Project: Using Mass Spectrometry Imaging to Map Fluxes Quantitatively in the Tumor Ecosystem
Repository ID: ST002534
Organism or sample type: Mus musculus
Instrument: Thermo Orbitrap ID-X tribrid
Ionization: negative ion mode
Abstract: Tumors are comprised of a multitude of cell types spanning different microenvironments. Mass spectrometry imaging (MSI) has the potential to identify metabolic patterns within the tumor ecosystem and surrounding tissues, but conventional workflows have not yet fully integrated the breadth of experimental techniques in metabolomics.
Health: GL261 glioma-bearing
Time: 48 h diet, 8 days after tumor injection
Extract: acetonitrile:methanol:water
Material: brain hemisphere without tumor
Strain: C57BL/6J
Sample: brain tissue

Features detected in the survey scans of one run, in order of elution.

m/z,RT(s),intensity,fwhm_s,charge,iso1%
201.057,117,4.1e3,11,-,-
146.082,117,3.9e3,11,-,-
168.014,117,2.9e3,7,-,-
167.021,117,2.6e3,7,-,-
272.883,117,2.1e3,13,-,-
254.698,117,1.9e3,11,-,-
315.124,117,1.9e3,9,-,-
240.085,117,1.5e3,18,-,-
88.040,119,3.3e4,14,-,-
218.100,119,2.3e4,11,-,-
316.121,119,6.2e3,13,-,-
311.169,119,6.1e3,35,-,-
89.031,119,5.3e3,9,-,-
708.685,119,4.1e3,13,-,-
309.112,119,3.4e3,14,-,-
297.153,119,2.6e3,22,-,-
252.088,119,2.5e3,13,-,-
91.031,119,2.2e3,22,-,-
89.075,119,2.2e3,16,-,-
78.959,121,2.9e3,11,-,-
89.051,123,2.4e3,13,-,-
293.033,123,1.4e3,13,-,-
325.185,124,6.3e3,18,-,-
115.020,124,6.0e3,20,-,-
89.018,124,4.8e3,25,-,-
192.998,124,4.1e3,5,-,-
74.991,124,3.9e3,20,-,-
88.998,124,2.5e3,23,-,-
89.049,124,2.1e3,20,-,-
89.027,126,2.2e4,7,-,-
89.021,126,1.6e4,7,-,-
89.028,126,1.1e4,16,-,-
89.004,126,6.1e3,14,-,-
89.017,126,5.2e3,9,-,-
89.044,126,5.0e3,18,-,-
88.773,126,4.3e3,22,-,-
298.988,126,3.8e3,14,-,-
89.040,126,3.3e3,18,-,-
89.276,126,3.2e3,14,-,-
253.218,126,1.6e3,14,-,-
111.020,128,3.1e4,7,-,-
89.030,128,1.2e4,16,-,-
89.031,128,6.8e3,18,-,-
89.007,128,3.1e3,18,-,-
181.050,130,1.8e4,7,-,-
89.005,130,1.3e4,7,-,-
89.030,130,1.2e4,11,-,-
89.044,130,1.1e4,9,-,-
192.998,130,5.6e3,11,-,-
89.033,130,4.3e3,18,-,-
89.034,130,4.3e3,11,-,-
89.015,130,3.9e3,23,-,-
88.995,130,2.4e3,25,-,-
167.035,130,1.6e3,16,-,-
221.012,132,3.3e4,25,1,5
173.495,132,1.6e4,31,-,-
77.970,132,6.9e3,18,-,-
263.041,132,2.0e3,13,-,-
270.976,133,2.7e4,16,-,-
173.494,133,1.3e4,31,-,-
269.979,133,7.6e3,18,-,-
75.962,133,7.3e3,13,-,-
157.123,133,5.6e3,7,-,-
88.999,133,4.3e3,7,-,-
201.057,133,4.1e3,13,-,-
722.686,133,4.0e3,29,3,95
344.035,133,3.9e3,9,-,-
311.169,133,3.7e3,31,-,-
271.975,133,3.1e3,18,-,-
173.009,133,2.6e3,7,-,-
89.054,133,2.3e3,20,-,-
663.568,133,2.3e3,18,-,-
89.039,133,2.2e3,24,-,-
178.018,133,1.8e3,9,-,-
135.045,135,1.0e4,9,-,-
182.054,135,5.8e3,11,-,-
288.987,135,5.3e3,16,-,-
163.040,135,5.1e3,7,-,-
160.061,135,4.4e3,11,-,-
348.953,135,3.0e3,18,-,-
279.068,135,2.8e3,9,-,-
731.698,135,2.3e3,9,-,-
89.051,135,2.2e3,13,-,-
119.050,135,2.1e3,7,-,-
134.037,135,1.6e3,7,-,-
166.054,137,2.1e4,16,-,-
172.958,137,9.5e3,9,-,-
201.057,137,4.8e3,9,-,-
200.061,137,2.0e3,6,-,-
736.355,137,1.9e3,9,-,-
76.969,139,2.2e4,11,-,-
194.906,139,1.5e4,11,-,-
154.947,139,1.2e4,11,-,-
93.001,139,8.0e3,11,-,-
83.025,139,7.2e3,20,-,-
128.035,139,6.4e3,24,-,-
722.353,139,3.9e3,31,-,-
298.990,139,2.1e3,15,-,-
794.559,139,1.8e3,13,-,-
242.176,139,1.5e3,13,-,-
